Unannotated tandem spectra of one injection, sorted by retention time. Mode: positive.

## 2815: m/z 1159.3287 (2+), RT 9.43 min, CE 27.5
-----
1893.210 ... 18;
1586.218 ... 16;
873.478 ... 15;
780.554 ... 65;
721.484 ... 47;
597.488 ... 100;
575.502 ... 17;
541.781 ... 14;
504.199 ... 13;
412.610 ... 13;
219.166 ... 10;
194.103 ... 10;
184.074 ... 26
-----

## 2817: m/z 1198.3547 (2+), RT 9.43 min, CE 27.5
-----
832.591 ... 13;
807.574 ... 16;
806.568 ... 60;
780.556 ... 13;
748.500 ... 16;
747.496 ... 49;
722.481 ... 11;
721.481 ... 18;
647.504 ... 22;
624.511 ... 17;
623.502 ... 100;
601.521 ... 18;
598.492 ... 12;
597.486 ... 26
-----

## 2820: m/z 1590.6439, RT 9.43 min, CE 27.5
-----
806.569 ... 37;
780.558 ... 6;
747.496 ... 42;
721.480 ... 9;
649.514 ... 9;
648.512 ... 8;
624.504 ... 13;
623.503 ... 100;
601.521 ... 21;
598.495 ... 8;
597.487 ... 15;
198.090 ... 9;
184.074 ... 55;
146.982 ... 59
-----

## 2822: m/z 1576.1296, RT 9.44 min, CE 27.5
-----
806.571 ... 9;
780.556 ... 12;
759.500 ... 7;
747.500 ... 13;
721.486 ... 14;
647.504 ... 7;
635.500 ... 10;
624.507 ... 10;
623.505 ... 21;
597.489 ... 27;
592.535 ... 10;
198.089 ... 7;
184.074 ... 100;
146.982 ... 47
-----

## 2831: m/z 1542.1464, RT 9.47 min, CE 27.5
-----
185.077 ... 6;
184.074 ... 100
-----

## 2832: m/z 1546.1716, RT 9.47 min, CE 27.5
-----
1217.103 ... 6;
780.556 ... 8;
775.593 ... 9;
721.481 ... 8;
647.502 ... 11;
623.506 ... 7;
597.485 ... 13;
592.532 ... 13;
570.548 ... 9;
507.371 ... 8;
186.078 ... 8;
185.077 ... 14;
184.074 ... 100;
146.982 ... 27
-----

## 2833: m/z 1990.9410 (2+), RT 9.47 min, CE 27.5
-----
832.577 ... 21;
831.577 ... 34;
830.568 ... 58;
806.572 ... 31;
780.554 ... 30;
776.598 ... 34;
775.596 ... 56;
771.489 ... 46;
721.477 ... 21;
716.524 ... 26;
648.508 ... 35;
647.504 ... 100;
623.508 ... 30;
592.531 ... 36
-----

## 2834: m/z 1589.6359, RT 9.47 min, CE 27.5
-----
831.574 ... 9;
830.573 ... 11;
780.561 ... 12;
772.507 ... 13;
771.499 ... 19;
722.484 ... 10;
721.482 ... 14;
648.506 ... 33;
647.504 ... 56;
623.502 ... 16;
598.495 ... 20;
597.488 ... 31;
184.074 ... 100;
146.982 ... 62
-----

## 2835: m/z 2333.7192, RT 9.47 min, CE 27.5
-----
806.568 ... 11;
780.561 ... 14;
776.602 ... 13;
775.597 ... 27;
771.486 ... 11;
721.484 ... 13;
716.520 ... 12;
647.506 ... 15;
624.509 ... 11;
623.503 ... 14;
597.491 ... 20;
593.539 ... 13;
592.528 ... 20;
184.074 ... 100
-----

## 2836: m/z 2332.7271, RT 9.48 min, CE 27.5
-----
2251.946 ... 13;
1757.279 ... 12;
806.573 ... 21;
780.556 ... 23;
776.604 ... 17;
775.598 ... 31;
717.528 ... 15;
716.526 ... 17;
647.503 ... 18;
623.503 ... 17;
597.486 ... 21;
592.531 ... 21;
198.089 ... 16;
184.074 ... 100
-----

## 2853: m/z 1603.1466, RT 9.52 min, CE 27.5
-----
709.243 ... 4;
671.445 ... 4;
647.498 ... 6;
575.504 ... 48;
437.383 ... 5;
356.677 ... 5;
185.078 ... 9;
184.074 ... 100;
146.982 ... 9
-----

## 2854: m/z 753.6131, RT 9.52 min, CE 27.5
-----
184.074 ... 100
-----

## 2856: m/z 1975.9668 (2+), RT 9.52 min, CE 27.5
-----
1619.937 ... 23;
1348.859 ... 23;
997.176 ... 28;
830.573 ... 96;
806.576 ... 29;
776.600 ... 36;
775.596 ... 84;
771.500 ... 62;
747.502 ... 36;
716.524 ... 59;
647.503 ... 100;
623.503 ... 46;
593.542 ... 28;
592.532 ... 55
-----

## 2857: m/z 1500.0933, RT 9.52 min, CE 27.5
-----
185.077 ... 8;
184.074 ... 100
-----

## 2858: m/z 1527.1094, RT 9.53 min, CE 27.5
-----
775.600 ... 5;
185.077 ... 9;
184.074 ... 100;
146.982 ... 8
-----

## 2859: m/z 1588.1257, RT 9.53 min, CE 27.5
-----
771.491 ... 8;
721.484 ... 4;
647.501 ... 18;
597.489 ... 7;
198.089 ... 4;
185.076 ... 5;
184.074 ... 100;
146.982 ... 10
-----

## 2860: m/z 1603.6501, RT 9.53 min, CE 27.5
-----
784.439 ... 4;
711.073 ... 4;
576.512 ... 9;
575.505 ... 55;
507.431 ... 5;
185.077 ... 9;
184.074 ... 100
-----

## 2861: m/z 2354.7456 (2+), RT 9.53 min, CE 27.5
-----
775.604 ... 100;
660.426 ... 80;
647.510 ... 92;
460.340 ... 74;
423.985 ... 60;
399.275 ... 62
-----

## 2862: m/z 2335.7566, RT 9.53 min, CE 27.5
-----
1761.505 ... 45;
1679.406 ... 54;
708.581 ... 39;
628.064 ... 39;
434.988 ... 40;
335.282 ... 40;
324.813 ... 32;
184.074 ... 100
-----

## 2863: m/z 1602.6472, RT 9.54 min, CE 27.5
-----
647.505 ... 5;
575.508 ... 14;
185.078 ... 6;
184.074 ... 100;
125.000 ... 4
-----

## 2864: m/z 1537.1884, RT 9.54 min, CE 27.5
-----
184.074 ... 100
-----

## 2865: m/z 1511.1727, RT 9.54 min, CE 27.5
-----
184.074 ... 100
-----

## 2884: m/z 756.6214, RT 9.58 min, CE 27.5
-----
186.078 ... 27;
185.077 ... 33;
184.074 ... 100;
86.097 ... 4
-----

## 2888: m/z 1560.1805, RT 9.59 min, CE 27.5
-----
184.074 ... 100
-----

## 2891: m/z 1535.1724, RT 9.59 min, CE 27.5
-----
184.074 ... 100
-----

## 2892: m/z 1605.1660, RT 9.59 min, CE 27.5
-----
577.512 ... 4;
576.507 ... 17;
575.504 ... 11;
185.077 ... 7;
184.074 ... 100
-----

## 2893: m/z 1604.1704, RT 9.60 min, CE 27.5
-----
576.509 ... 24;
575.505 ... 31;
184.074 ... 100
-----

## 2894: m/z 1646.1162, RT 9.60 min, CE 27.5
-----
185.078 ... 8;
184.074 ... 100
-----

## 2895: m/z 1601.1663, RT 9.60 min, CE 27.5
-----
185.077 ... 5;
184.074 ... 100
-----

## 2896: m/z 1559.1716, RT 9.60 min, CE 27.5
-----
1412.958 ... 7;
1343.052 ... 7;
720.407 ... 6;
669.518 ... 6;
632.643 ... 5;
623.507 ... 8;
592.533 ... 6;
514.453 ... 5;
294.250 ... 5;
200.672 ... 5;
185.077 ... 6;
184.074 ... 100;
146.982 ... 9
-----

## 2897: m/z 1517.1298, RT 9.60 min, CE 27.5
-----
758.569 ... 5;
402.238 ... 4;
185.078 ... 7;
184.074 ... 100
-----

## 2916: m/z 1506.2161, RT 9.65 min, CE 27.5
-----
753.616 ... 5;
184.074 ... 100
-----

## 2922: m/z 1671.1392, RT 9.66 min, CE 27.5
-----
185.077 ... 6;
184.074 ... 100
-----

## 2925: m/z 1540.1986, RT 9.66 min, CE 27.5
-----
186.079 ... 4;
185.077 ... 15;
184.074 ... 100
-----

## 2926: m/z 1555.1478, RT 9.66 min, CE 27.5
-----
185.077 ... 6;
184.074 ... 100
-----

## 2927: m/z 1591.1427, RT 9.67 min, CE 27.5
-----
185.077 ... 7;
184.074 ... 100
-----

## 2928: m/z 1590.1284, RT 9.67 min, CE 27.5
-----
185.077 ... 6;
184.074 ... 100
-----

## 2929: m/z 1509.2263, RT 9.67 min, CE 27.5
-----
185.077 ... 17;
184.074 ... 100
-----

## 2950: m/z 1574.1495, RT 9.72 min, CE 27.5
-----
184.074 ... 100
-----

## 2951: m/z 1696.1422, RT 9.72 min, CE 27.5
-----
185.078 ... 4;
184.074 ... 100;
125.000 ... 4
-----

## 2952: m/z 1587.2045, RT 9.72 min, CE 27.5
-----
184.074 ... 100
-----

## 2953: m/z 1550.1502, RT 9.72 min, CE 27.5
-----
184.074 ... 100
-----

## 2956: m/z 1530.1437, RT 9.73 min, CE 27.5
-----
184.074 ... 100
-----

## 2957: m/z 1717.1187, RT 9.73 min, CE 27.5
-----
996.055 ... 8;
830.568 ... 17;
771.496 ... 44;
718.559 ... 9;
647.503 ... 100;
625.519 ... 18;
623.504 ... 14;
427.215 ... 7;
246.130 ... 5;
208.131 ... 6;
184.074 ... 21;
161.896 ... 5;
155.860 ... 5;
146.982 ... 25
-----

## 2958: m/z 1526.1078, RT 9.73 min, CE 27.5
-----
185.077 ... 4;
184.074 ... 100
-----

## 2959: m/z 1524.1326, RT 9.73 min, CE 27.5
-----
184.074 ... 100
-----

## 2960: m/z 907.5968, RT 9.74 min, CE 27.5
-----
563.695 ... 36;
429.465 ... 39;
351.102 ... 33;
227.036 ... 32;
129.839 ... 27;
113.118 ... 31;
91.953 ... 100;
69.879 ... 27
-----

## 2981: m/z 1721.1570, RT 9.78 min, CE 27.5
-----
673.515 ... 4;
184.074 ... 100
-----

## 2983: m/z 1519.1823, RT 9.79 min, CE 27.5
-----
185.078 ... 5;
184.074 ... 100
-----

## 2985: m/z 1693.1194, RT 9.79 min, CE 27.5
-----
1446.233 ... 16;
806.574 ... 25;
771.500 ... 26;
748.505 ... 21;
747.500 ... 31;
675.524 ... 18;
674.526 ... 20;
673.517 ... 20;
647.505 ... 58;
623.502 ... 100;
601.518 ... 23;
390.667 ... 14;
184.073 ... 56;
146.982 ... 59
-----

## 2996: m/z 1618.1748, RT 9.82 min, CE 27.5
-----
184.074 ... 100
-----

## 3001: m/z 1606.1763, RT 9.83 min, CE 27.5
-----
184.074 ... 100
-----

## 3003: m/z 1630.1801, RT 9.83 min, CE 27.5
-----
184.074 ... 100
-----

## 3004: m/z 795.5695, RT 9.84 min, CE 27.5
-----
795.566 ... 4;
736.492 ... 10;
612.506 ... 43;
611.502 ... 6;
590.523 ... 16;
186.079 ... 10;
185.078 ... 13;
184.074 ... 100;
147.986 ... 5;
146.982 ... 85;
87.100 ... 4;
86.097 ... 36
-----

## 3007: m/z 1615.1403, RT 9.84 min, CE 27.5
-----
861.047 ... 12;
798.522 ... 12;
747.498 ... 16;
673.517 ... 13;
648.504 ... 17;
647.507 ... 35;
646.561 ... 11;
636.506 ... 14;
635.506 ... 28;
624.508 ... 28;
623.505 ... 33;
276.503 ... 10;
184.074 ... 100;
146.982 ... 53
-----

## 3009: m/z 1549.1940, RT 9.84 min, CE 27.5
-----
184.074 ... 100
-----

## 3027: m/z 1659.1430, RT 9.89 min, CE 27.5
-----
1477.221 ... 4;
184.074 ... 100;
146.982 ... 8
-----

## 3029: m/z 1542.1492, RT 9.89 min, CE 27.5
-----
184.074 ... 100
-----

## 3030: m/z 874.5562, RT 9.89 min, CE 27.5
-----
806.564 ... 32;
747.500 ... 38;
623.503 ... 100;
601.520 ... 25;
294.267 ... 9;
162.956 ... 9;
146.983 ... 91;
133.910 ... 8;
91.951 ... 29;
86.097 ... 36
-----

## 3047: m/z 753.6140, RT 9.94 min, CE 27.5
-----
184.074 ... 100
-----

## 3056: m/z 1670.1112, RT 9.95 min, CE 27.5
-----
1552.946 ... 17;
1340.920 ... 16;
939.426 ... 16;
779.520 ... 16;
712.855 ... 13;
652.623 ... 14;
624.512 ... 27;
623.507 ... 43;
300.317 ... 13;
248.883 ... 11;
184.074 ... 100;
158.672 ... 7;
146.982 ... 31;
127.350 ... 8
-----

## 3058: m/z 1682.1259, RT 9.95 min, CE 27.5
-----
636.508 ... 54;
635.508 ... 100;
583.711 ... 39;
322.285 ... 35;
258.449 ... 28;
244.277 ... 32;
198.383 ... 29;
184.074 ... 41;
146.982 ... 67;
128.630 ... 22;
119.388 ... 22;
117.993 ... 20
-----

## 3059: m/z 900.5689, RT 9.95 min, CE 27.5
-----
832.582 ... 17;
773.511 ... 24;
649.517 ... 100;
627.537 ... 18;
228.020 ... 9;
179.039 ... 9;
172.909 ... 8;
146.982 ... 55;
91.952 ... 79;
86.097 ... 27
-----

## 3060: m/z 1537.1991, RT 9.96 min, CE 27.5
-----
677.941 ... 6;
632.794 ... 6;
393.139 ... 8;
356.981 ... 7;
221.363 ... 6;
184.074 ... 100;
144.890 ... 7;
138.145 ... 6;
131.789 ... 7;
127.298 ... 7;
115.551 ... 6;
114.865 ... 6
-----

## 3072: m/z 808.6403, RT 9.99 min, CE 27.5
-----
184.074 ... 100;
86.097 ... 5
-----

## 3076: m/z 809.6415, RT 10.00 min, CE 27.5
-----
185.077 ... 13;
184.074 ... 100;
86.097 ... 5
-----

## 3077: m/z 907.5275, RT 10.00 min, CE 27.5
-----
907.530 ... 20;
305.002 ... 4;
286.991 ... 100;
91.950 ... 8
-----

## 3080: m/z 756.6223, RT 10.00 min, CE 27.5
-----
186.078 ... 11;
185.078 ... 16;
184.074 ... 100;
91.949 ... 5;
86.097 ... 4
-----

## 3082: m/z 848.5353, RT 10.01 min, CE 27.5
-----
780.549 ... 23;
721.478 ... 24;
646.295 ... 10;
597.488 ... 77;
575.504 ... 14;
515.483 ... 10;
354.010 ... 10;
203.836 ... 10;
184.074 ... 51;
162.956 ... 22;
146.982 ... 100;
91.952 ... 38;
86.097 ... 39;
71.888 ... 9
-----

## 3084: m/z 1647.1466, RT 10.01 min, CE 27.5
-----
582.825 ... 14;
360.244 ... 10;
315.687 ... 13;
267.286 ... 11;
213.598 ... 10;
187.655 ... 9;
184.074 ... 100;
164.001 ... 8;
162.838 ... 9;
146.981 ... 15;
136.889 ... 8;
119.131 ... 6
-----

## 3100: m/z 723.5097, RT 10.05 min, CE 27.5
-----
663.456 ... 6;
607.393 ... 35;
551.330 ... 76;
495.267 ... 100;
439.204 ... 17;
55.029 ... 6
-----

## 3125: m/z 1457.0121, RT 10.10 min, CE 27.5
-----
794.567 ... 36;
735.497 ... 42;
611.502 ... 98;
589.523 ... 31;
400.971 ... 5;
236.912 ... 4;
184.074 ... 100;
146.982 ... 77;
125.000 ... 5
-----

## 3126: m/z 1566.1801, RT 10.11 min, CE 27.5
-----
794.571 ... 7;
735.495 ... 8;
611.504 ... 14;
184.074 ... 100;
146.982 ... 8
-----

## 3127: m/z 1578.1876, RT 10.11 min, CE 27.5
-----
623.503 ... 7;
611.502 ... 5;
184.074 ... 100;
146.982 ... 7
-----

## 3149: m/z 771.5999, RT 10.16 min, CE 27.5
-----
186.078 ... 16;
185.078 ... 22;
184.074 ... 100;
86.097 ... 5
-----

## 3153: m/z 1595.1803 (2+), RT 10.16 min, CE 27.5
-----
832.587 ... 48;
816.593 ... 47;
811.604 ... 35;
810.603 ... 56;
795.576 ... 34;
794.570 ... 40;
784.589 ... 37;
758.522 ... 53;
757.516 ... 100;
735.498 ... 46;
731.504 ... 69;
649.516 ... 38;
633.525 ... 48;
611.502 ... 51
-----

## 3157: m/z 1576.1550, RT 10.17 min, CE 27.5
-----
907.829 ... 5;
774.529 ... 5;
735.497 ... 6;
732.501 ... 6;
731.497 ... 5;
649.516 ... 5;
633.526 ... 5;
623.501 ... 6;
611.503 ... 11;
607.520 ... 5;
589.521 ... 5;
184.074 ... 100;
146.982 ... 26
-----

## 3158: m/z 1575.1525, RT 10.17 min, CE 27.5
-----
1318.882 ... 17;
794.569 ... 23;
790.576 ... 19;
757.515 ... 28;
735.501 ... 25;
732.503 ... 26;
731.503 ... 53;
649.525 ... 23;
623.500 ... 22;
611.505 ... 29;
607.508 ... 29;
538.701 ... 17;
184.074 ... 100;
146.982 ... 93
-----

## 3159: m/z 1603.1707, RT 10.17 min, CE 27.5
-----
888.901 ... 5;
832.594 ... 6;
773.508 ... 6;
758.524 ... 6;
757.514 ... 9;
736.500 ... 6;
731.506 ... 9;
650.521 ... 5;
649.516 ... 20;
623.507 ... 10;
611.507 ... 12;
198.090 ... 6;
184.074 ... 100;
146.982 ... 24
-----

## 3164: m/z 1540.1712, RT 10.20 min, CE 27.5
-----
185.077 ... 6;
184.074 ... 100
-----

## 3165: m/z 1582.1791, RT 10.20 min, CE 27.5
-----
184.074 ... 100
-----

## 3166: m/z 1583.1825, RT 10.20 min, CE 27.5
-----
185.077 ... 6;
184.074 ... 100
-----

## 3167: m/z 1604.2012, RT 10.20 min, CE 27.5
-----
650.522 ... 4;
649.517 ... 5;
185.077 ... 6;
184.074 ... 100;
146.982 ... 7
-----

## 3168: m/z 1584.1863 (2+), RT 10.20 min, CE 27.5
-----
832.588 ... 45;
816.589 ... 42;
812.611 ... 43;
811.611 ... 56;
795.573 ... 41;
794.575 ... 60;
790.574 ... 48;
772.593 ... 43;
757.513 ... 100;
735.498 ... 45;
731.506 ... 72;
649.519 ... 43;
611.507 ... 63;
607.507 ... 45
-----

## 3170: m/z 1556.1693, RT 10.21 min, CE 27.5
-----
649.520 ... 7;
184.074 ... 100
-----

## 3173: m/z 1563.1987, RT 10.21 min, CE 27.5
-----
731.505 ... 5;
611.507 ... 4;
185.077 ... 5;
184.074 ... 100;
146.982 ... 7
-----

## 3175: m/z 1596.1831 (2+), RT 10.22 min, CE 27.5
-----
1802.930 ... 66;
1455.499 ... 57;
1273.588 ... 63;
832.577 ... 100;
816.591 ... 78;
812.621 ... 70;
806.572 ... 73;
794.573 ... 72;
790.579 ... 57;
785.586 ... 70;
758.518 ... 73;
735.502 ... 83;
731.502 ... 80;
649.521 ... 80
-----

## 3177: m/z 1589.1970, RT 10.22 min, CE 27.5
-----
816.595 ... 4;
794.586 ... 4;
757.517 ... 11;
649.518 ... 5;
611.509 ... 5;
185.076 ... 8;
184.074 ... 100;
146.982 ... 14
-----

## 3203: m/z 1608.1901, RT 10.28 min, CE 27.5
-----
673.520 ... 5;
185.078 ... 6;
184.074 ... 100;
146.982 ... 7;
125.000 ... 5
-----

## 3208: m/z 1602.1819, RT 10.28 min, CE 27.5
-----
673.517 ... 11;
184.074 ... 100;
146.982 ... 9
-----

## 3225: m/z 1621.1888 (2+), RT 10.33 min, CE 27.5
-----
2026.021 ... 53;
1245.849 ... 57;
856.592 ... 100;
797.513 ... 90;
784.579 ... 44;
747.483 ... 42;
673.521 ... 98
-----

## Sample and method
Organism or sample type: Mus musculus
MS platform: Thermo Q Exactive Orbitrap
Medium: high-fat diet
Material: blood plasma
Treatment: vehicle
Sample: sample source: Plasma; chromatography: Reversed phase; Thermo Acclaim C30 (150 x 2.1mm,3um)
Dataset: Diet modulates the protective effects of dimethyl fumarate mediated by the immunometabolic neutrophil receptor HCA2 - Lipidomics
